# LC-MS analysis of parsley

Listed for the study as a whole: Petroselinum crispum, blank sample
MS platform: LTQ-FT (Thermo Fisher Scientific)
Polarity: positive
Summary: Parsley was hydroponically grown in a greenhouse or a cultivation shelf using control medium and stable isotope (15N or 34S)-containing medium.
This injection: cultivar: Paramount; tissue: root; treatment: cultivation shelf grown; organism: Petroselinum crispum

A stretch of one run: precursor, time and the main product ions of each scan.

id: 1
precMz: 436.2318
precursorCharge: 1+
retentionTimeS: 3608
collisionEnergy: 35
mzs: [217.2479,262.2356,290.1839,300.1332,318.1761,418.2871]
intensities: [6,4,30,5,42,100]

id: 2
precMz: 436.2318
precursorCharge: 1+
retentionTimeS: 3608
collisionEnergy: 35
mzs: [217.2614,290.1940,291.3204,300.1857,318.2059,319.1707,418.3135,419.2584]
intensities: [7,33,7,6,47,8,100,24]

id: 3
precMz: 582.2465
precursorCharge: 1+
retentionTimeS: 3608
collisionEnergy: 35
mzs: [190.9563,245.1964,257.1624,275.1930,306.1559,311.2424,417.3206,435.2670,436.2747,453.1788,454.2277,507.2933,564.3046,565.3192]
intensities: [14,12,12,15,12,16,17,100,29,87,18,34,60,23]

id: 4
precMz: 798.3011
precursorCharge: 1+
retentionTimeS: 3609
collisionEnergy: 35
mzs: [594.3303,595.3226,596.2941,651.5778,652.3989,653.3892,669.4739,670.4048,671.3443,724.3626,725.3906,781.4162,782.3612]
intensities: [7,19,8,4,17,9,24,100,42,13,5,9,12]

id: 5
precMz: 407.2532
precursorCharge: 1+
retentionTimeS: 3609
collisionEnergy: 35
mzs: [130.0352,141.9245,159.0726,213.1191,231.2046,243.2249,389.2485,397.8957]
intensities: [33,16,100,9,15,45,70,5]

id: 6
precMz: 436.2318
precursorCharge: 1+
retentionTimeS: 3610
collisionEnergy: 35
mzs: [217.1303,262.2094,290.2205,291.2296,296.0936,300.2947,318.1912,319.2278,418.3235,419.2855]
intensities: [9,4,36,7,4,6,49,8,100,26]

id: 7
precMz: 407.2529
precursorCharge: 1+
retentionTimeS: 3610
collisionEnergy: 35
mzs: [129.9294,142.0122,158.9751,213.1504,231.1534,243.2273,389.2358]
intensities: [38,18,100,10,19,50,72]

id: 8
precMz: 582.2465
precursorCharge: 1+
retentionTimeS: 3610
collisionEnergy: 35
mzs: [274.0420,299.2748,306.0593,311.1409,332.2733,417.2682,435.2969,436.2732,453.1937,454.3594,507.3117,508.2745,564.2724,565.4081]
intensities: [8,8,8,9,8,11,100,30,60,12,25,10,30,16]

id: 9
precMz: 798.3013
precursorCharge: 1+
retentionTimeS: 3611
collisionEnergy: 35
mzs: [594.3426,595.3024,596.3779,652.3787,653.3981,669.5002,670.3936,671.3312,724.4726,725.4988,781.3814,782.4805]
intensities: [5,18,8,14,12,25,100,40,10,5,8,10]

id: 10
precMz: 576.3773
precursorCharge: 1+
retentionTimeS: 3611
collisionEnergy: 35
mzs: [177.0272,245.9420,248.2471,272.2833,305.2458,329.3886,331.2881,388.1358,400.4773,426.4122,558.5522]
intensities: [39,7,19,5,100,13,16,4,57,6,10]

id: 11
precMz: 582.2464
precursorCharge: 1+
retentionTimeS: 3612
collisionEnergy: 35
mzs: [245.0103,257.2466,274.0725,306.1025,311.1028,324.1143,332.2040,350.2501,417.3705,435.2888,453.3340,507.2557,563.4801,564.3062]
intensities: [5,6,7,7,6,5,4,6,6,100,36,19,5,20]

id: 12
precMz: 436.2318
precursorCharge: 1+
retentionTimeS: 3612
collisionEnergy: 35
mzs: [217.1773,262.2979,290.1750,291.2517,296.1423,300.2256,318.1748,319.2029,335.1986,418.3236,419.3067]
intensities: [9,5,39,8,5,8,49,13,4,100,34]

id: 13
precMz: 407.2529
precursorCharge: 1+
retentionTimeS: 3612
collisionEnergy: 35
mzs: [130.0057,141.9488,158.9748,213.0393,231.1956,243.1626,389.2837]
intensities: [30,19,100,8,18,51,63]

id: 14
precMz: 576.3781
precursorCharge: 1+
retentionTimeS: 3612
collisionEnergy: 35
mzs: [177.0935,245.9862,248.1846,272.2058,305.2440,313.3764,329.3083,331.3010,388.3992,400.4754,558.4008]
intensities: [35,4,19,4,100,6,16,11,5,56,14]

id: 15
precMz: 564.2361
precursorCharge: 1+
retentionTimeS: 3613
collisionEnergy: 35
mzs: [289.2451,343.2193,417.2546,435.2700,489.3006,546.3069,547.3566]
intensities: [5,5,5,100,25,14,4]

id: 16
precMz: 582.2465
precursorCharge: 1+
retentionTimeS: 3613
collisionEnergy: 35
mzs: [274.0855,306.0047,350.1808,435.2805,453.1968,507.3927,564.3104]
intensities: [6,5,6,100,27,12,11]

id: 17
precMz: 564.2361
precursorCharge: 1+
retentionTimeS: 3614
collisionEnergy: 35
mzs: [289.1635,343.3241,417.3065,435.3069,489.3144,546.2740]
intensities: [5,5,7,100,22,13]

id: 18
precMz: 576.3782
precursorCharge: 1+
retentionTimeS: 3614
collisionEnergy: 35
mzs: [177.0090,246.0530,248.1384,305.2391,312.3187,313.2955,329.2463,331.2474,388.3277,400.4319,426.4591,557.9691,558.6004]
intensities: [38,4,20,100,12,5,17,12,5,49,5,4,7]

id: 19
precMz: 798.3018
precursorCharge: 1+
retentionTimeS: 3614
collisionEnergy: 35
mzs: [594.4892,595.3364,596.3517,652.3830,653.3744,669.5744,670.3911,671.3428,724.2702,725.4578,781.4083,782.3868]
intensities: [8,16,10,15,9,27,100,47,14,5,8,11]

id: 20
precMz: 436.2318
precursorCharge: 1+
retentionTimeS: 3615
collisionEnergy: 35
mzs: [217.1376,218.2333,290.1918,291.2227,292.2537,301.3107,318.2166,319.2129,419.2888,420.2950]
intensities: [4,6,11,31,4,5,11,40,100,15]

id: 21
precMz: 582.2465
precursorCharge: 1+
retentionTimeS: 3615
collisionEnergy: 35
mzs: [274.0832,435.2886,453.2218,507.3677,564.3799]
intensities: [7,100,24,11,10]

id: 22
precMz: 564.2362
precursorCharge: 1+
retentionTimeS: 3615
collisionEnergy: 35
mzs: [289.2039,343.2944,417.3179,435.2724,489.2964,546.2766]
intensities: [4,4,5,100,21,10]

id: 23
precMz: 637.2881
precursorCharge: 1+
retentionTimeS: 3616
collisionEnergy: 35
mzs: [199.1011,216.1320,233.1599,250.0637,316.2808,345.2821,404.3474,472.3578,473.3365,490.3058,491.4427,575.3669,618.9190,619.5298]
intensities: [9,15,8,8,9,10,17,56,18,73,16,7,15,100]

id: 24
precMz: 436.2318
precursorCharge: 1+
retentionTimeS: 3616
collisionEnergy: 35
mzs: [218.1360,290.2036,291.2198,292.3076,301.2476,318.1729,319.2008,320.3022,419.2966,420.3074]
intensities: [6,12,31,5,6,12,42,8,100,28]

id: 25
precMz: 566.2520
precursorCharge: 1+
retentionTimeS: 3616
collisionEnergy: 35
mzs: [419.2560,420.3512,436.4310,437.3012,438.3655,491.3126,548.2890,549.2752]
intensities: [14,4,8,30,7,10,100,26]

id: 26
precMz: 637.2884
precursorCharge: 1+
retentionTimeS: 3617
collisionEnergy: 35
mzs: [199.0490,216.1318,233.0939,250.1639,316.3009,345.2734,404.3336,455.3289,472.3143,473.4285,490.2592,491.3907,619.3377]
intensities: [9,17,7,7,8,8,14,4,54,20,71,15,100]

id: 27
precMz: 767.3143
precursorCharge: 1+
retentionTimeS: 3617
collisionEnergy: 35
mzs: [346.2186,380.1785,404.3764,473.3571,475.3342,491.3597,601.4742,602.3723,619.5941,620.3989,638.3293,705.5234,748.7590,749.4451]
intensities: [21,11,6,23,13,13,10,80,23,83,23,9,28,100]

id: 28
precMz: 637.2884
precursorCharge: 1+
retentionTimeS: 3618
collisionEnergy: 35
mzs: [199.0246,216.0725,233.1568,250.0549,316.2356,345.2366,404.2488,472.2997,473.3409,490.3121,491.3620,575.5590,619.3749,620.3505]
intensities: [12,16,7,8,9,12,15,48,38,70,31,5,100,27]

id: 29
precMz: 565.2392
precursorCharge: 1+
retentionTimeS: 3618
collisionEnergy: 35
mzs: [271.1118,289.1432,343.1431,417.3096,435.2458,436.3444,489.2982,490.3035,546.2761,547.3331]
intensities: [6,4,6,5,100,42,20,10,9,10]

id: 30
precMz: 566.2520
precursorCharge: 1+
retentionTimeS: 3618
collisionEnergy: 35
mzs: [419.2369,435.2545,436.3841,437.3464,438.3101,491.3105,548.2636,549.3151]
intensities: [16,4,12,41,6,9,100,22]

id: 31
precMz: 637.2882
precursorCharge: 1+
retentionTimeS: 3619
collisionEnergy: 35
mzs: [199.1403,216.0795,233.0199,250.0874,286.2328,316.2340,345.2294,404.2401,472.3327,473.2629,490.3388,491.3604,575.4218,619.3104]
intensities: [9,13,8,7,5,10,8,15,54,24,69,12,7,100]

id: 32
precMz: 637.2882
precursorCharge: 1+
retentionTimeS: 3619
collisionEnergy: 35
mzs: [199.0682,216.0481,233.1862,250.2014,316.2829,345.2687,404.1836,472.3342,473.3430,490.2933,491.3045,575.5141,619.3807,620.4739]
intensities: [8,16,6,7,14,11,13,46,35,69,31,6,100,30]

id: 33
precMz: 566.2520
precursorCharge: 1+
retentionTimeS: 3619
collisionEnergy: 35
mzs: [419.2341,420.3588,435.3328,436.3087,437.2751,438.2899,491.2646,548.2645,549.3117]
intensities: [14,4,5,9,44,8,11,100,29]

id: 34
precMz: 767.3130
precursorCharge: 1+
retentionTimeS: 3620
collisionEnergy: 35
mzs: [346.2196,380.3167,436.3049,473.2568,475.3546,491.2856,601.7454,602.4337,619.5043,620.4294,638.4286,705.4420,731.4311,749.2887]
intensities: [17,8,8,20,12,12,14,68,20,79,11,10,8,100]

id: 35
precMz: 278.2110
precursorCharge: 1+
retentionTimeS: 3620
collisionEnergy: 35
mzs: [195.0756]
intensities: [100]

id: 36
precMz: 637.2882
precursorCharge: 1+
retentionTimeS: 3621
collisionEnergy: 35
mzs: [199.0819,216.0627,233.0589,250.0721,316.2189,345.1992,404.3068,472.2975,473.3416,474.4423,490.2828,491.2977,619.3047,620.4594]
intensities: [9,16,7,7,9,9,12,53,30,6,66,29,100,28]

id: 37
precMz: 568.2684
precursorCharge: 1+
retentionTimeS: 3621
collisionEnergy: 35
mzs: [243.1944,372.3598,420.6804,421.3379,438.2915,439.3378,475.3187,549.2900,550.2885]
intensities: [20,6,10,31,6,6,7,49,100]

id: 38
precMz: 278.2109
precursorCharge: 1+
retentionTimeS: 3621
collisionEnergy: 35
mzs: [195.1188]
intensities: [100]

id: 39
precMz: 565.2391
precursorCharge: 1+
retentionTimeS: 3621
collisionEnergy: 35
mzs: [289.2202,343.2492,417.3848,435.2743,436.2903,489.3019,490.2967,546.3512,547.3245]
intensities: [5,4,4,100,32,20,7,10,7]

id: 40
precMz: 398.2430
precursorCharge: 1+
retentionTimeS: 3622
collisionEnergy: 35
mzs: [307.2719,352.2867,354.4235]
intensities: [13,100,11]

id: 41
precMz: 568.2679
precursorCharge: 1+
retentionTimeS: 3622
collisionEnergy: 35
mzs: [243.1740,372.3425,421.2319,475.3948,549.4061,550.3260]
intensities: [24,6,33,8,25,100]

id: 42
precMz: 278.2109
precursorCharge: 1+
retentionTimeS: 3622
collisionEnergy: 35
mzs: [195.1255]
intensities: [100]

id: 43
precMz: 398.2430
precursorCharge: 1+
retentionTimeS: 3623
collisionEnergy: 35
mzs: [307.2955,337.3306,352.2838,354.3938]
intensities: [13,4,100,10]

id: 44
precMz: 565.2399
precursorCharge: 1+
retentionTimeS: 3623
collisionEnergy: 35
mzs: [271.0900,289.1702,343.2049,417.3598,435.2690,436.3342,489.3219,490.3987,546.2974,547.3330]
intensities: [4,4,4,4,100,32,21,7,10,7]

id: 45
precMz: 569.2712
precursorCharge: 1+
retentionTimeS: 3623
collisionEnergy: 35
mzs: [243.1940,372.2764,421.2728,475.3101,550.2787,551.3026]
intensities: [19,5,26,7,100,10]

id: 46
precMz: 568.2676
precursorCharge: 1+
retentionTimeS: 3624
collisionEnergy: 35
mzs: [243.1626,244.2627,372.2780,421.2847,422.2577,475.3026,550.3091,551.4268]
intensities: [20,4,4,25,9,6,100,34]

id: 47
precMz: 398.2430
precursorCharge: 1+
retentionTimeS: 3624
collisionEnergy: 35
mzs: [307.2958,337.2092,352.3227,354.3939]
intensities: [13,4,100,8]

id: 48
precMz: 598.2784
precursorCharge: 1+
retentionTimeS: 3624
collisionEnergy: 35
mzs: [305.2218,419.2429,451.2939,469.3915,505.4266,548.4142,565.3250,566.3257,580.3780]
intensities: [5,20,52,4,5,23,16,58,100]

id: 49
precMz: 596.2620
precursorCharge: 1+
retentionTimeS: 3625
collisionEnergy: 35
mzs: [435.3200,449.3314,467.4490,564.3224,577.3345,578.3579]
intensities: [7,6,11,100,9,13]

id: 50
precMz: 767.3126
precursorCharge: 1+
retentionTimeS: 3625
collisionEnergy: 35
mzs: [328.2054,346.2111,404.3035,473.3514,475.3703,491.4411,602.3331,619.4748,620.4882,638.3674,705.5281,731.3109,748.8190,749.5295]
intensities: [9,24,10,22,11,17,71,45,100,15,9,9,35,71]

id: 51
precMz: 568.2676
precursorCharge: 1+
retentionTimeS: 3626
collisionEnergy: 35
mzs: [243.1610,372.2399,421.2634,475.2923,550.2679,551.3198]
intensities: [19,4,24,6,100,16]

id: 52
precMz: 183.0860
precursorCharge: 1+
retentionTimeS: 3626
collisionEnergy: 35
mzs: [68.9147,128.9354,146.9849,164.9719]
intensities: [5,10,66,100]

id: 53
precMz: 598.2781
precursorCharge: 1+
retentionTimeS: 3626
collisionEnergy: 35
mzs: [273.1246,419.3435,451.2632,469.3513,473.2715,548.3592,565.4418,566.4257,580.3940]
intensities: [5,23,48,4,4,26,15,45,100]

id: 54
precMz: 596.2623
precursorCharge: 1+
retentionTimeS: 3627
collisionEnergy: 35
mzs: [435.2851,449.2839,467.2885,563.7458,564.4055,577.2516,578.3833]
intensities: [9,9,18,9,100,9,16]

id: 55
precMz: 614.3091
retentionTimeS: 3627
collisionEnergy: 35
mzs: [382.1344,435.2968,453.1959,467.2521,485.4366,539.4078,548.6139,563.6694,564.4000,578.3052,582.2448,595.6232,596.4383,605.4296]
intensities: [4,10,5,53,18,5,6,6,48,9,20,30,100,5]

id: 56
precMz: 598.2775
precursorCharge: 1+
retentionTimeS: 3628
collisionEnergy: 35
mzs: [273.1782,325.2081,419.2741,451.3503,468.4457,469.4031,473.2380,548.2702,565.3589,566.3074,579.7235,580.3810]
intensities: [5,6,26,55,4,8,6,30,18,55,15,100]

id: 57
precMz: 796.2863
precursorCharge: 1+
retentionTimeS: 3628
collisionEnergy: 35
mzs: [565.5695,566.4756,576.3366,592.3959,593.5329,594.3884,650.3269,651.3879,667.6506,668.5674,669.3585,723.3296,779.6662,780.4350]
intensities: [4,4,8,5,8,25,12,38,6,27,100,14,8,20]

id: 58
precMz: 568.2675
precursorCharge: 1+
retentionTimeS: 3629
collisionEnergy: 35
mzs: [243.1341,244.2301,245.1696,421.3967,422.3409,423.3614,477.3979,534.4106,551.2457,552.3219]
intensities: [16,9,4,4,10,16,7,4,44,100]

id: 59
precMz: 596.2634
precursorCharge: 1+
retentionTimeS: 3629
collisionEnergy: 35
mzs: [435.2056,449.2923,467.2612,521.4024,564.2397,577.4033,578.4307]
intensities: [5,13,23,5,100,11,18]

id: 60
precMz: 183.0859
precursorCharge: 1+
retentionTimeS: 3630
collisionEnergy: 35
mzs: [68.9916,128.9868,146.9775,164.9657]
intensities: [4,12,64,100]

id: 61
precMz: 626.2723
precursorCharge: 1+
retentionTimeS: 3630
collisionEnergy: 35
mzs: [274.1610,419.2661,479.2729,497.3768,551.3075,566.3268,608.3969]
intensities: [6,18,100,20,10,4,5]

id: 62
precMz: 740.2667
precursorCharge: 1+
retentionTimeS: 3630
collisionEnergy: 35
mzs: [341.1645,433.3059,508.2974,565.3441,574.5671,575.4943,592.2941,593.3391,610.4434,611.4108,665.3279,704.2177,721.3306,722.3668]
intensities: [22,10,7,5,9,9,15,84,14,100,26,5,24,35]

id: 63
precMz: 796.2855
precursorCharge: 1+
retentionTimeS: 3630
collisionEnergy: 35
mzs: [566.4610,575.4819,576.3724,592.4741,593.5082,594.3253,650.4546,651.3596,667.2989,668.3018,669.3498,722.3586,723.3257,780.4099]
intensities: [7,7,10,5,15,27,26,41,5,28,100,7,15,24]

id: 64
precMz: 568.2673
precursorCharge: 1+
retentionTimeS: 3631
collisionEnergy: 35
mzs: [243.1343,244.1976,245.3015,372.2988,421.4175,422.3259,423.2855,477.2607,551.2502,552.3837]
intensities: [18,11,5,5,6,14,18,6,62,100]

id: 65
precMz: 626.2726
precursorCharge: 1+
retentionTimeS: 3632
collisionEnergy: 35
mzs: [274.1770,419.3119,479.2934,497.2516,551.3820,608.3745]
intensities: [5,20,100,22,13,7]

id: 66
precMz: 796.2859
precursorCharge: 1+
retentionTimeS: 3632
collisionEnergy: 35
mzs: [523.3926,564.3676,565.3779,574.1959,575.2875,592.2524,593.3000,649.2725,650.3691,667.2950,668.3253,721.3167,722.4445,778.4212]
intensities: [7,13,7,21,12,49,18,85,34,100,35,10,7,10]

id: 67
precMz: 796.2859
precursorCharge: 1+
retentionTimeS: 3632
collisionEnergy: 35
mzs: [566.4219,575.0659,576.2586,592.4550,593.3328,594.2885,649.4788,650.4243,651.3760,667.3324,668.3374,669.3126,723.3692,780.4210]
intensities: [7,11,12,8,19,28,12,39,46,9,43,100,12,18]

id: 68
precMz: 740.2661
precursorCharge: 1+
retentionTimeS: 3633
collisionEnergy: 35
mzs: [341.2277,415.2564,433.2147,565.3781,574.5247,575.3889,592.4435,593.3974,610.3804,611.4047,665.4384,704.3380,721.3215,722.4172]
intensities: [20,5,11,6,6,7,17,81,19,100,20,5,17,44]

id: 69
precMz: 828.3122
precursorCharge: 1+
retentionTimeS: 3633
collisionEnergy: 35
mzs: [557.4004,564.3278,574.4900,592.3467,606.3825,624.1998,649.3046,667.4059,681.3294,699.3301,721.4020,753.2090,796.3707,810.4326]
intensities: [4,4,13,28,6,24,7,62,13,100,4,6,53,10]

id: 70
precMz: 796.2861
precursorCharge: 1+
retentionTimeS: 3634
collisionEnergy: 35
mzs: [451.3206,469.3015,523.3484,546.3332,563.5994,564.3575,574.2748,575.3433,592.3332,649.3342,650.3870,667.2946,721.3361,778.4411]
intensities: [7,5,6,10,5,16,26,5,51,97,5,100,14,11]

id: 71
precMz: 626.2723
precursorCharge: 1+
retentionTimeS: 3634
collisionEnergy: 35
mzs: [274.1407,419.3322,479.2934,497.2535,551.3298]
intensities: [6,20,100,26,15]

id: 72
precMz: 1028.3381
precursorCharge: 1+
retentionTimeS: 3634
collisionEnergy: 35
mzs: [404.3007,532.2242,538.2379,566.2714,607.3163,718.2682,736.2863,806.4424,863.3394,881.3782,899.5057,966.6006,992.5924,1010.3512]
intensities: [8,12,12,8,31,9,36,7,7,35,21,7,7,100]

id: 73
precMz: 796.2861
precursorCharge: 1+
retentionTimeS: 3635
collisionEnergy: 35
mzs: [451.3091,546.2526,564.3427,565.4105,574.2808,575.3537,592.2530,593.3082,649.3344,650.3486,667.3283,668.3351,721.2927,778.4467]
intensities: [8,9,11,6,20,10,47,16,83,34,100,30,14,7]

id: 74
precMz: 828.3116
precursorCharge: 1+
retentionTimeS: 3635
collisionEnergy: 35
mzs: [449.3221,482.2150,574.3096,592.3077,624.2916,649.3790,667.3853,681.2930,699.2979,721.2455,753.4373,796.3266,810.0154,810.6351]
intensities: [4,5,8,17,24,5,59,16,100,6,8,58,12,14]

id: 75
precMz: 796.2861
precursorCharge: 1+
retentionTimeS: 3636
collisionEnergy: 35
mzs: [451.3528,469.3419,523.3787,546.2418,563.3283,564.3997,574.3266,575.3793,592.2029,649.3310,650.3552,667.2962,721.3597,778.3719]
intensities: [8,5,6,8,5,15,27,4,50,95,5,100,12,10]

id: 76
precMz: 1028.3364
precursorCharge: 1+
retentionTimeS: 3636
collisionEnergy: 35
mzs: [532.2244,538.2490,607.3185,661.4034,718.2916,736.3033,806.4911,863.2882,881.4819,899.3940,935.3431,953.5464,966.6022,1010.3945]
intensities: [12,14,34,6,11,44,7,7,31,27,7,6,8,100]

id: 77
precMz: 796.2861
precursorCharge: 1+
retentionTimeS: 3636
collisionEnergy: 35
mzs: [451.2510,523.2895,546.3967,564.3369,574.3173,575.3022,592.2817,593.2833,649.3185,650.3497,667.3353,668.3283,721.3618,778.3497]
intensities: [6,6,6,13,19,9,44,14,80,32,100,30,11,9]

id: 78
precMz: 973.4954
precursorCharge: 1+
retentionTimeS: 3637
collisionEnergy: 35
mzs: [418.2601,418.9554,550.0426,707.1937,761.7055,808.4031,811.1710,820.5534,826.4425,844.2672,911.6332,925.5766,937.4686,955.4894]
intensities: [8,8,8,10,10,32,15,16,49,49,14,11,10,100]

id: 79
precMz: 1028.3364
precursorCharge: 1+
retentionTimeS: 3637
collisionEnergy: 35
mzs: [404.3371,532.2706,538.2701,607.2699,718.3510,736.3168,737.4525,806.3516,881.4061,899.3849,935.3586,966.4773,1010.4630,1011.5253]
intensities: [8,13,12,47,10,50,10,9,40,34,8,9,100,29]

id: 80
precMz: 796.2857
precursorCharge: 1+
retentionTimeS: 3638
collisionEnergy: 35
mzs: [451.2906,469.2725,523.3469,546.2795,564.3915,574.3016,592.2877,649.3505,650.3605,667.3034,721.3583,778.4118]
intensities: [5,5,7,7,15,24,50,95,5,100,13,11]

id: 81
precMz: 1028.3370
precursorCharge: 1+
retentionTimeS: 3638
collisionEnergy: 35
mzs: [404.3366,532.2963,538.2564,566.2165,607.2689,718.3208,736.3041,806.3365,881.4226,899.4515,935.4414,953.4507,966.5950,1010.4456]
intensities: [7,16,13,7,44,10,41,7,34,28,8,7,7,100]

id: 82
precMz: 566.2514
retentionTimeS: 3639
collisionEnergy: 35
mzs: [247.2733,259.2366,320.0996,388.3794,419.2612,436.3040,437.3416,473.3293,491.3317,548.2490]
intensities: [5,6,9,5,23,8,16,5,7,100]

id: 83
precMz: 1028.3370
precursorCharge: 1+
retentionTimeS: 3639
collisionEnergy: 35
mzs: [532.2201,538.2674,607.2670,608.3699,718.3043,736.3179,737.3729,881.3429,882.3558,899.3289,935.4530,953.3977,1010.4380,1011.5317]
intensities: [11,12,38,8,11,43,8,35,11,28,8,7,100,28]

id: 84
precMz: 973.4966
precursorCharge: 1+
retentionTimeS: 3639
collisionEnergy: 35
mzs: [550.7621,551.5074,552.3258,586.2450,808.5708,826.1857,826.9969,844.4933,848.4906,911.5998,948.0112,953.3889,954.4392,955.4359]
intensities: [6,7,13,8,12,65,6,43,6,10,7,11,8,100]

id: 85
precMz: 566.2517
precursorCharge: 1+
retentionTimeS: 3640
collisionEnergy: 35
mzs: [247.2795,259.2192,271.0650,320.1411,387.2964,388.3345,401.3098,419.2634,436.2689,437.2763,473.2942,491.2725,548.2777]
intensities: [5,5,4,7,4,5,4,24,7,18,5,6,100]

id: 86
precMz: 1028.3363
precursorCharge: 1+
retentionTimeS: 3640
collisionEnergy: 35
mzs: [532.2126,538.2599,607.2931,718.2612,736.2976,806.3389,881.4517,882.5549,899.3553,900.3888,935.3378,966.4875,1010.4229,1011.5182]
intensities: [15,14,38,14,46,8,33,7,26,7,8,7,100,27]

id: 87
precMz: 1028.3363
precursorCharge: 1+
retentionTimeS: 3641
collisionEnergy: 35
mzs: [532.2786,533.2632,607.3365,608.2473,736.2834,737.2697,882.3784,883.4438,900.3258,936.3485,967.5078,993.4556,1011.4368,1012.5153]
intensities: [7,7,21,18,17,30,28,11,20,7,8,7,100,27]

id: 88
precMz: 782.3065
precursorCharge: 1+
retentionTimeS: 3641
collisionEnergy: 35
mzs: [274.1964,277.1933,302.1522,359.2039,377.1693,506.2616,509.3981,525.4277,578.3318,635.4254,653.3984,764.3338]
intensities: [5,6,9,9,18,20,4,24,6,9,100,21]

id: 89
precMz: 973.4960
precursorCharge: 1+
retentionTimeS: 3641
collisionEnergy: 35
mzs: [336.0820,353.7205,798.3273,807.2805,808.1703,824.6732,826.4518,844.4255,894.1035,911.7988,918.0766,937.3721,955.3832,964.3575]
intensities: [13,10,9,16,65,18,56,54,21,11,18,22,100,8]

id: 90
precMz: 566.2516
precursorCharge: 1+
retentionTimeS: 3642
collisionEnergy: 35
mzs: [247.3049,259.2893,271.1003,320.1205,401.2805,419.2675,436.3342,437.2378,473.1968,491.3792,548.3551]
intensities: [5,7,4,7,5,22,8,21,6,8,100]

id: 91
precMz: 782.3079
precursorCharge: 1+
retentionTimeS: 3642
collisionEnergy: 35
mzs: [277.2012,302.2198,359.2674,377.1817,488.3361,506.2991,525.4250,578.3229,635.3627,653.3904,764.4432]
intensities: [7,6,10,19,4,17,23,6,8,100,16]
